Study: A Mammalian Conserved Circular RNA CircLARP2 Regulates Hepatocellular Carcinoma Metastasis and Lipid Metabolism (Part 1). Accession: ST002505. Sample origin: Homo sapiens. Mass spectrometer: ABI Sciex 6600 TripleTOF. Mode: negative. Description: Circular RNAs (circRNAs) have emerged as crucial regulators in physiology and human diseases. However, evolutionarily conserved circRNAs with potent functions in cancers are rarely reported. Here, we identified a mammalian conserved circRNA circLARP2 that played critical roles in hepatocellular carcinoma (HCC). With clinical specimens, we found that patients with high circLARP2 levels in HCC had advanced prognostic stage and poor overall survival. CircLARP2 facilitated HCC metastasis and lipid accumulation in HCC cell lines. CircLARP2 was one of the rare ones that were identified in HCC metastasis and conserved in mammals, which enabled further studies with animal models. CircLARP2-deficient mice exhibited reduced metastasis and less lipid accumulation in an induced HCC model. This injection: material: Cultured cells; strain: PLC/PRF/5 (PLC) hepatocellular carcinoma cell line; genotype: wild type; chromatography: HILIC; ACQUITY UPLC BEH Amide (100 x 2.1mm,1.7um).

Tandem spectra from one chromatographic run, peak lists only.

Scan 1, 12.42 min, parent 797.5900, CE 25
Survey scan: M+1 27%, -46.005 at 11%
Product m/z	334.285	333.280	309.282	308.269	307.266	283.265	282.252	281.249	279.234	168.043
norm. int.	1000	997	345	473	501	335	370	518	347	685

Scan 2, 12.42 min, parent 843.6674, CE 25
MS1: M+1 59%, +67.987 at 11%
Product m/z	783.640	465.322	336.301	335.297	309.281	308.269	307.266	281.250	168.043	78.958
norm. int.	1000	11	111	117	19	27	27	23	185	66

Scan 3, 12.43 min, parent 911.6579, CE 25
Product m/z	783.646	512.853	301.899	112.985
norm. int.	102	48	104	1000

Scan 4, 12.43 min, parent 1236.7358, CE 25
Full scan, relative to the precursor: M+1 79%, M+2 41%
Product m/z	1144.707	1111.034	701.692	685.719	441.774	301.904	232.785	144.029	102.956	96.873
norm. int.	519	333	293	349	292	615	322	281	1000	308

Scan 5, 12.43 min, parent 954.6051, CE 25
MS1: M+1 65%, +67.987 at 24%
Product m/z	581.241	473.251	222.783	180.974	112.985
norm. int.	56	63	53	74	1000

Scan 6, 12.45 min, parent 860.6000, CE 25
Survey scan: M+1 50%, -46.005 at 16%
Product m/z	800.615	673.989	486.894	329.250	282.256	281.248	269.248	255.233	112.985
norm. int.	100	60	64	109	73	61	70	75	1000

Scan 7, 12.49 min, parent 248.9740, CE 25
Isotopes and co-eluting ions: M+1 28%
Product m/z	248.974	180.912	166.854	112.985
norm. int.	1000	7	5	183

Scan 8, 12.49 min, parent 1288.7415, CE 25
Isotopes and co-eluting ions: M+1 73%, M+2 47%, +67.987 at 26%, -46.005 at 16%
Product m/z	1106.766	179.055	161.046	112.985	101.024	89.023
norm. int.	502	211	152	1000	182	116

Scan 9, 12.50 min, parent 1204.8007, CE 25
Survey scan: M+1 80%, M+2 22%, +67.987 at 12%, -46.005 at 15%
Product m/z	1158.797	834.682	179.056	161.045	143.035	119.034	113.024	101.024	96.959	89.024
norm. int.	1000	361	916	653	529	322	440	583	927	814

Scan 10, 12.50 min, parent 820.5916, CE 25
Product m/z	760.617	496.370	339.329	310.284	309.281	305.251	301.217	283.256	282.253	281.250
norm. int.	898	66	76	64	69	97	115	348	989	1000

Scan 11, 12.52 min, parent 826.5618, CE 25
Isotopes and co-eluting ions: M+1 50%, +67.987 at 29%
Product m/z	758.572	664.627	420.388	309.282	295.266	283.263	281.250	119.034	101.024	89.024
norm. int.	752	328	301	354	1000	402	996	378	420	646

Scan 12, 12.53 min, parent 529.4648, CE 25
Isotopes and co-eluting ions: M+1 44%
Product m/z	529.465	212.859	110.345	82.677
norm. int.	1000	13	13	13

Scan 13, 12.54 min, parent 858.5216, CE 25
Product m/z	858.521	798.662	548.269	520.239	439.240	411.208	309.281	281.250	168.043	78.958
norm. int.	432	1000	90	107	47	54	121	227	195	64

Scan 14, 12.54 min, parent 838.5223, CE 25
Product m/z	778.625	770.573	702.546	464.323	309.281	307.265	303.234	283.267	281.250	255.234
norm. int.	54	228	467	53	57	657	354	206	90	1000

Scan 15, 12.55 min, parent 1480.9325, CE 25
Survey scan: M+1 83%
Product m/z	1480.943	729.568	728.563	310.286	309.281	290.089	282.254	281.250	255.235	87.008
norm. int.	206	266	243	139	662	697	279	1000	103	410

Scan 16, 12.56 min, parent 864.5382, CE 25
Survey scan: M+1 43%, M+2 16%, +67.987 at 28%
Product m/z	818.518	796.562	728.564	464.317	436.287	333.281	309.281	283.265	281.250	112.985
norm. int.	59	182	837	86	45	162	558	82	1000	68

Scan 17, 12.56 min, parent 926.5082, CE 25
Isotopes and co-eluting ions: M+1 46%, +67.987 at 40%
Product m/z	858.523	548.270	520.240	411.806	411.209	309.280	281.251	199.061	174.956	112.985
norm. int.	1000	217	95	47	59	49	143	37	323	543

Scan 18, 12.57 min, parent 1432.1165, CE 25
Product m/z	728.564	702.551	464.316	460.794	309.281	281.250	255.262	255.234
norm. int.	425	391	102	55	269	860	84	1000

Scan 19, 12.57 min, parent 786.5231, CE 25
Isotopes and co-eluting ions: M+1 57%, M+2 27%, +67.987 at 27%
Product m/z	786.518	728.565	336.301	335.294	309.281	282.253	281.250	255.233	168.043	78.958
norm. int.	173	243	226	117	264	123	1000	117	185	110

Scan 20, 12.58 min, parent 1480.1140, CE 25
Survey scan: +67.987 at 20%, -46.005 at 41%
Product m/z	1480.106	728.564	464.317	446.306	309.281	290.090	281.250	140.011	87.008	78.958
norm. int.	29	335	79	37	203	44	1000	20	22	25

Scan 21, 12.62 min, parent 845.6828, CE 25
Product m/z	785.649	467.334	466.329	336.301	335.297	308.268	307.266	279.234	168.043	78.958
norm. int.	1000	38	31	375	427	36	42	25	153	51

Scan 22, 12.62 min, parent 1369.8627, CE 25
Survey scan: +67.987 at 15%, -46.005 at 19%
Product m/z	1323.849	228.983	207.053	161.045	143.034	122.845	119.034	113.024	101.024	100.040
norm. int.	671	195	159	554	217	202	191	1000	462	211

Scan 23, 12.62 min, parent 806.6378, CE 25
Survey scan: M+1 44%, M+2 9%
Product m/z	746.610	494.362	357.282	331.255	330.256	329.251	282.254	281.249	269.250	255.234
norm. int.	492	81	409	56	123	94	92	82	1000	340

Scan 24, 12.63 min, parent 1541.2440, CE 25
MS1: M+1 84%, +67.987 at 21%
Product m/z	729.565	728.563	464.318	446.308	309.280	282.253	281.250	140.011	78.958
norm. int.	18	450	79	20	51	17	1000	18	11

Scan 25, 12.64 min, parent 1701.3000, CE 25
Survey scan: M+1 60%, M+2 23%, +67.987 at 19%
Product m/z	729.567	728.563	465.318	464.317	446.304	309.281	282.253	281.250	140.011	78.958
norm. int.	248	352	25	66	24	49	219	1000	10	15

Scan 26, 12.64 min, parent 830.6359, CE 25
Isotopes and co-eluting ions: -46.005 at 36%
Product m/z	770.604	743.565	383.299	329.251	323.298	309.282	295.266	281.250	88.949	77.896
norm. int.	340	46	103	84	160	200	45	1000	23	26

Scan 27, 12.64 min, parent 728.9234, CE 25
Product m/z	465.320	464.317	446.305	309.281	282.253	281.250	196.039	140.011
norm. int.	12	67	29	44	97	1000	11	15

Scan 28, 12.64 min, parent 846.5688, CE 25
Product m/z	800.667	786.656	778.575	336.300	335.297	303.234	168.043	119.034	101.023	89.024
norm. int.	167	1000	121	258	137	372	157	138	140	191

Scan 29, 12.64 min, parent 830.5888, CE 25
Product m/z	770.600	754.401	383.297	329.251	323.296	309.282	295.265	281.250	203.889	168.043
norm. int.	366	29	114	88	136	176	64	1000	30	31

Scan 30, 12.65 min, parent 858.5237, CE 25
Product m/z	798.661	797.656	169.047	168.043	122.985	78.958
norm. int.	1000	45	17	182	11	54

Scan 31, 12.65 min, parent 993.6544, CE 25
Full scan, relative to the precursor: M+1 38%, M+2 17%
Product m/z	797.667	777.097	593.559	534.151	518.203	471.095	199.070	180.973	132.828	112.985
norm. int.	68	40	36	29	35	34	30	109	31	1000

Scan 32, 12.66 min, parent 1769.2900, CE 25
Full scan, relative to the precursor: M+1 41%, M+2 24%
Product m/z	1442.407	796.555	729.562	728.566	485.732	440.637	403.200	301.974	282.255	281.250
norm. int.	110	150	429	413	108	113	103	132	272	1000

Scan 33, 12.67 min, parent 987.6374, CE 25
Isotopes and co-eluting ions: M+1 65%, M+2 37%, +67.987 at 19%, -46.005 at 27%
Product m/z	906.120	351.758	174.956	171.911	146.961	118.966
norm. int.	19	17	1000	16	273	26

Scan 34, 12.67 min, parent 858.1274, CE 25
Product m/z	798.661	797.658	168.043	122.985	78.958
norm. int.	549	1000	346	15	142

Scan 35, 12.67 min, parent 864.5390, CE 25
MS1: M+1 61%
Product m/z	818.538	728.565	549.569	281.248	256.851	234.289
norm. int.	262	633	199	1000	191	185

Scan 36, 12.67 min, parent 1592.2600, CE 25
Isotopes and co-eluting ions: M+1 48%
Product m/z	879.008	779.579	778.573	769.859	304.237	303.234	184.414	140.011	139.946
norm. int.	118	254	203	108	334	1000	101	93	99

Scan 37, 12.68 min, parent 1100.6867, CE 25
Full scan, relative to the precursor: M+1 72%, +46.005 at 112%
Product m/z	1071.541	1054.663	1008.681	877.948	854.386	814.291	765.150	259.017	176.142	128.959
norm. int.	714	1000	916	740	868	676	641	827	649	713

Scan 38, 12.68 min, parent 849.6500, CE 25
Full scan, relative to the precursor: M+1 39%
Product m/z	799.667	797.656	168.043	78.958
norm. int.	377	1000	297	87

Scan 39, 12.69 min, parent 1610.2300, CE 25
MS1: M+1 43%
Product m/z	940.163	797.659	729.571	728.564	282.254	281.250	216.280	168.043	120.740	78.958
norm. int.	70	1000	305	362	160	851	81	118	65	174

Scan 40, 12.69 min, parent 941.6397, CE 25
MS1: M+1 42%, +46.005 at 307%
Product m/z	797.659	647.997	478.679	314.787	301.951	257.230	244.785	215.921	199.001	128.959
norm. int.	1000	105	113	128	179	106	105	106	104	252

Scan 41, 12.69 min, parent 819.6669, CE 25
Product m/z	759.631	544.368	502.705	495.370	395.836	310.285	309.285	282.252	281.249	168.043
norm. int.	1000	36	45	60	35	75	71	436	547	149

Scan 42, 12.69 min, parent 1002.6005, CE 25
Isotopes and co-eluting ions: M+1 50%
Product m/z	812.846	656.894	578.099	267.969	217.829	189.931	106.111	78.958
norm. int.	134	134	138	1000	147	142	124	140

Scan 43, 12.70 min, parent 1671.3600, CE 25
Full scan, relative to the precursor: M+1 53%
Product m/z	858.685	857.677	799.665	798.661	797.657	168.043	122.984	78.958
norm. int.	15	20	25	969	1000	152	12	98

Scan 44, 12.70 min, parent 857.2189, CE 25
Product m/z	797.658	168.043	78.958
norm. int.	1000	194	57

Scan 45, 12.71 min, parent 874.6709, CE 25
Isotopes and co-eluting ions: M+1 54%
Product m/z	874.674	797.659	769.647	672.303	553.771	419.860	349.050	232.963	184.902	121.988
norm. int.	386	1000	215	221	257	253	231	201	198	207

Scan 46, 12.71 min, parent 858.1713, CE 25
Product m/z	798.661	797.657	301.943	169.046	168.043	122.984	78.958
norm. int.	1000	734	16	20	445	15	187

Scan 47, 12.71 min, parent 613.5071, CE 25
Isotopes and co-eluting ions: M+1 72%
Product m/z	603.136	120.067	97.004	80.014
norm. int.	1000	740	884	810

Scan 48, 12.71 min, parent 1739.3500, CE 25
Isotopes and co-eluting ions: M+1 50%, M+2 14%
Product m/z	1392.451	1152.264	798.660	797.658	726.194	709.096	301.897	168.043	112.985	78.958
norm. int.	15	14	218	231	14	14	21	33	1000	29

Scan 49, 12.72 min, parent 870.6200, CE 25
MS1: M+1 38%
Product m/z	810.643	783.593	519.348	501.336	365.343	361.312	335.297	281.250	152.996	78.958
norm. int.	277	614	197	611	1000	240	288	392	489	262

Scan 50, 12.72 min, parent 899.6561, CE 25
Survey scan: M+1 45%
Product m/z	771.642	703.343	112.985	82.954
norm. int.	118	32	1000	27

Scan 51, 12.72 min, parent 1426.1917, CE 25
Product m/z	819.560	801.174	797.654	777.059	310.037	166.825
norm. int.	233	220	1000	193	182	175

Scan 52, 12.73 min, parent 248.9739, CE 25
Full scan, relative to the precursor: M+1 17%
Product m/z	248.974
norm. int.	1000

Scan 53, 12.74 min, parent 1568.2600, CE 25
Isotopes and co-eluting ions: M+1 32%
Product m/z	755.584	754.578	436.283	418.275	336.301	335.297	335.252	309.282	307.265	281.248
norm. int.	276	338	71	52	304	1000	61	96	104	70

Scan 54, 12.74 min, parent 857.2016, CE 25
Product m/z	797.657	168.043	78.958
norm. int.	1000	201	52

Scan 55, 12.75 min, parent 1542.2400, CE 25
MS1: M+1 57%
Product m/z	754.573	729.566	728.563	464.322	336.302	335.296	310.284	309.282	282.253	281.250
norm. int.	59	292	324	53	44	159	60	184	250	1000

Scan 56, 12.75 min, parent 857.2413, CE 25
Product m/z	797.657	168.043	78.958
norm. int.	1000	177	51

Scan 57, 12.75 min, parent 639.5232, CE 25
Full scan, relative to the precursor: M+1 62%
Product m/z	527.961	458.956	97.763
norm. int.	1000	921	986

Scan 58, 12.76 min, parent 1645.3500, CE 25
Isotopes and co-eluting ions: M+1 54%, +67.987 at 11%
Product m/z	857.678	799.662	798.661	797.658	773.641	772.645	771.642	168.043	122.984	78.958
norm. int.	22	30	986	950	24	928	1000	299	29	194

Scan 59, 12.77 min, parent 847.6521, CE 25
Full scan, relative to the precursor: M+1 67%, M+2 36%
Product m/z	797.657	787.652	445.445	327.235	281.249	273.779	214.014	170.844	168.043	78.958
norm. int.	1000	38	20	22	19	21	21	19	211	55

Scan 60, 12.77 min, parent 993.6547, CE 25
Product m/z	947.719	886.711	797.657	399.222	180.973	179.056	119.034	112.985	101.023	89.023
norm. int.	200	42	161	42	117	63	64	1000	97	117

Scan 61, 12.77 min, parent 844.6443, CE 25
Product m/z	784.629	757.576	493.332	475.321	339.328	335.297	307.265	281.249	152.995	78.958
norm. int.	443	706	224	621	1000	488	281	428	614	317

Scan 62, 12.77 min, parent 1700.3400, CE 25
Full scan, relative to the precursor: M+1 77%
Product m/z	827.634	826.639	798.661	797.659	772.639	335.298	281.251	265.367	168.043	78.958
norm. int.	65	87	786	1000	56	150	141	54	164	98

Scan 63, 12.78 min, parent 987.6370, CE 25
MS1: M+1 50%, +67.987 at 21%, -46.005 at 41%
Product m/z	765.060	671.796	189.007	174.956	146.961	118.966
norm. int.	16	16	19	1000	261	23

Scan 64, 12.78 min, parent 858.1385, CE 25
Product m/z	798.661	797.657	168.043	122.985	78.958
norm. int.	499	1000	351	12	130

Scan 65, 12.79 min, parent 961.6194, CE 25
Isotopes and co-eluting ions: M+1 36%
Product m/z	318.352	174.956	146.961	118.966
norm. int.	24	1000	275	27

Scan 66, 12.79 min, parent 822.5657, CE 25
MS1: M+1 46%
Product m/z	772.646	754.581	460.760	436.286	337.316	335.297	307.265	305.251	281.252	168.043
norm. int.	588	312	42	73	40	1000	160	142	42	75

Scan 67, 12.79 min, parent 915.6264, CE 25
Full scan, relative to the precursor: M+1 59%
Product m/z	797.636	771.647	449.114	237.235	128.960	102.956
norm. int.	188	862	180	160	241	1000

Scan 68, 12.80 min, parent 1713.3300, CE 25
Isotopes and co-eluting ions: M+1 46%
Product m/z	798.662	797.656	772.648	771.639	619.282	191.715	168.043	128.621	112.985	78.958
norm. int.	83	116	119	124	19	19	33	20	1000	36

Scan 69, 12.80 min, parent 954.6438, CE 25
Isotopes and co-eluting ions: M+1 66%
Product m/z	531.317	489.603	213.279	171.660	166.516	122.843	112.985	110.831
norm. int.	64	60	70	55	63	56	1000	63

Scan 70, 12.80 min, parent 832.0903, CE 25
Product m/z	772.807	772.645	771.641	301.947	168.043	122.984	78.958
norm. int.	15	557	1000	14	355	12	128

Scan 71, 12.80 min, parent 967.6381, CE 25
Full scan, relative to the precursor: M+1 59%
Product m/z	771.640	611.577	240.901	240.872	180.973	156.126	112.985	107.979
norm. int.	84	33	27	28	87	26	1000	30

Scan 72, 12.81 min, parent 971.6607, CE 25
Product m/z	809.678	647.620	179.055	161.046	158.978	130.983	119.034	113.024	101.024	89.024
norm. int.	244	326	484	293	788	271	466	581	667	1000

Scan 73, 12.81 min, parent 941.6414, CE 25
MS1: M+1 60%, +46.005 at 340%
Product m/z	797.655	411.883	301.886	267.070	128.958
norm. int.	1000	207	203	182	291

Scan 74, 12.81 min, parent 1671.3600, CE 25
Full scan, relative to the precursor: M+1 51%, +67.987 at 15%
Product m/z	1400.796	858.686	823.680	798.661	797.657	772.637	771.644	168.043	122.985	78.958
norm. int.	14	26	22	978	1000	21	30	151	18	101

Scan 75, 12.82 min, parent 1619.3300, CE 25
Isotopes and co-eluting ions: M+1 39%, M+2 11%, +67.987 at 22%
Product m/z	832.666	831.664	773.648	772.645	771.642	744.341	237.231	168.043	138.888	78.958
norm. int.	20	27	18	926	1000	11	11	128	10	92

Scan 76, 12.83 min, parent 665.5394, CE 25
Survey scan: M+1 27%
Product m/z	300.841	269.159	199.651	120.491	117.240
norm. int.	797	706	1000	605	669

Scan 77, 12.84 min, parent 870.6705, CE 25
Product m/z	810.645	783.596	519.346	501.338	417.245	365.344	283.266	281.249	152.996	78.958
norm. int.	183	700	235	543	168	1000	127	402	536	338

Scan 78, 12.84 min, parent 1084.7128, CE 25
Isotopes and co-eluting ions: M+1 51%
Product m/z	970.733	468.421	174.956	119.034	112.985	112.035	101.024
norm. int.	158	75	238	66	1000	62	92

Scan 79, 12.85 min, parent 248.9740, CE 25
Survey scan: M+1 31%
Product m/z	248.974	112.985
norm. int.	1000	117

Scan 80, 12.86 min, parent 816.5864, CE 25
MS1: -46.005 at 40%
Product m/z	816.593	756.597	506.365	492.350	488.355	327.234	309.282	283.242	281.250	229.196
norm. int.	208	327	182	78	73	690	154	272	1000	69

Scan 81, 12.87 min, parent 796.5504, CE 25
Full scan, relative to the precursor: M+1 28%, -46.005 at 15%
Product m/z	728.565	508.344	464.316	335.299	311.297	309.282	305.250	281.282	281.250	168.043
norm. int.	375	56	59	67	416	172	941	67	1000	86

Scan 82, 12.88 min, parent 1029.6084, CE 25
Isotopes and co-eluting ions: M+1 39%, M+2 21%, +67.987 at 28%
Product m/z	564.082	301.954	242.945	201.194	174.956	146.961	116.925	78.029
norm. int.	47	82	124	44	1000	76	46	37

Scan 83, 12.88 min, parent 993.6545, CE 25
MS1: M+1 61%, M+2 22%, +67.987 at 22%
Product m/z	797.658	782.034	678.086	301.127	180.972	158.032	114.961	112.985
norm. int.	97	14	13	14	118	13	13	1000

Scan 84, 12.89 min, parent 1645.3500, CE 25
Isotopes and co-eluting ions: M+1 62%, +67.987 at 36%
Product m/z	911.169	798.661	797.657	772.646	771.644	288.982	281.942	168.043	167.179	78.958
norm. int.	37	878	1000	846	954	37	34	242	37	153

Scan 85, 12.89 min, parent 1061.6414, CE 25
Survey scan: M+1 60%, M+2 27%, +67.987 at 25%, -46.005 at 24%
Product m/z	705.698	686.691	504.550	436.757	248.961	180.973	112.985
norm. int.	35	40	38	36	59	98	1000

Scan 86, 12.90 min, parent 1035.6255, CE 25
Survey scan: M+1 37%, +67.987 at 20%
Product m/z	568.039	306.870	292.179	239.267	180.972	155.128	147.177	137.840	112.985
norm. int.	70	69	68	74	93	57	59	76	1000

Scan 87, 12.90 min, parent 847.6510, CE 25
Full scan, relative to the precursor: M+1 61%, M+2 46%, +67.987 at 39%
Product m/z	797.658	750.098	340.333	339.327	328.237	327.236	301.952	168.043	147.851	78.958
norm. int.	1000	22	46	29	30	35	30	189	21	68

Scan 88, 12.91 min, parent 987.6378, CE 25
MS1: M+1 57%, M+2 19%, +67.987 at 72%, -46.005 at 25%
Product m/z	530.221	446.191	425.206	189.009	174.956	146.961	118.966
norm. int.	16	16	15	16	1000	263	32

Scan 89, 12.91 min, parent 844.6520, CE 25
Product m/z	784.633	757.578	475.321	422.403	367.359	339.328	335.297	281.249	152.995	78.958
norm. int.	351	956	657	321	295	1000	260	560	708	367

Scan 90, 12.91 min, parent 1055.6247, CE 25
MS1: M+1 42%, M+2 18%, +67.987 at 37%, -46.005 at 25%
Product m/z	617.638	301.948	242.945	200.233	174.956	146.961	118.965	94.968	82.087
norm. int.	29	43	115	25	1000	109	24	22	23

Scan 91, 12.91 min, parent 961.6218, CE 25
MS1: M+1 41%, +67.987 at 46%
Product m/z	732.504	630.360	418.912	189.007	187.998	174.956	146.961	93.002
norm. int.	59	52	57	60	54	1000	283	53

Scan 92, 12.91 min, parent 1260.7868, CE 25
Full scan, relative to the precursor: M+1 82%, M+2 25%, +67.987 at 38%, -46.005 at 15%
Product m/z	566.357	486.140	343.293	112.985
norm. int.	414	402	346	1000

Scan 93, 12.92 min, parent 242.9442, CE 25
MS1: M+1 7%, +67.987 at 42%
Product m/z	174.956	146.961	75.778
norm. int.	1000	236	10

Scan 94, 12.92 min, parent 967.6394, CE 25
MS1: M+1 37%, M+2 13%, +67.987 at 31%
Product m/z	771.637	391.320	300.741	254.767	180.973	112.985
norm. int.	117	39	36	47	109	1000

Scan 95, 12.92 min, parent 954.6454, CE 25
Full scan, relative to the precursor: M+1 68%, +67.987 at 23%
Product m/z	680.189	565.294	360.304	307.960	112.985
norm. int.	44	43	44	43	1000

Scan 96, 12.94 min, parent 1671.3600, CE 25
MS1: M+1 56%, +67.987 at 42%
Product m/z	799.655	798.661	797.658	785.563	575.773	316.538	301.949	168.043	112.985	78.958
norm. int.	25	907	1000	15	19	14	28	127	17	108

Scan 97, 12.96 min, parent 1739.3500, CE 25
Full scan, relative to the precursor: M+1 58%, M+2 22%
Product m/z	1247.792	973.709	858.698	798.661	797.656	504.380	186.959	170.116	112.985	78.958
norm. int.	35	33	36	207	195	29	32	31	1000	43

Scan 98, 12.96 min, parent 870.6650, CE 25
Product m/z	810.640	783.593	519.349	501.338	365.344	333.282	305.250	281.250	152.995	78.958
norm. int.	713	696	258	575	883	583	1000	442	590	350

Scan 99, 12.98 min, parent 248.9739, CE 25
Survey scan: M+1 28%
Product m/z	248.974	210.871	207.171	180.974	180.912	141.901	112.985
norm. int.	1000	6	6	6	12	5	259

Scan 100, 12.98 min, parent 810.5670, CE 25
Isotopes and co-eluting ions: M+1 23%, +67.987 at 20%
Product m/z	742.581	478.334	347.298	333.282	323.294	309.282	305.250	293.251	283.267	281.250
norm. int.	357	60	172	120	64	145	261	114	87	1000
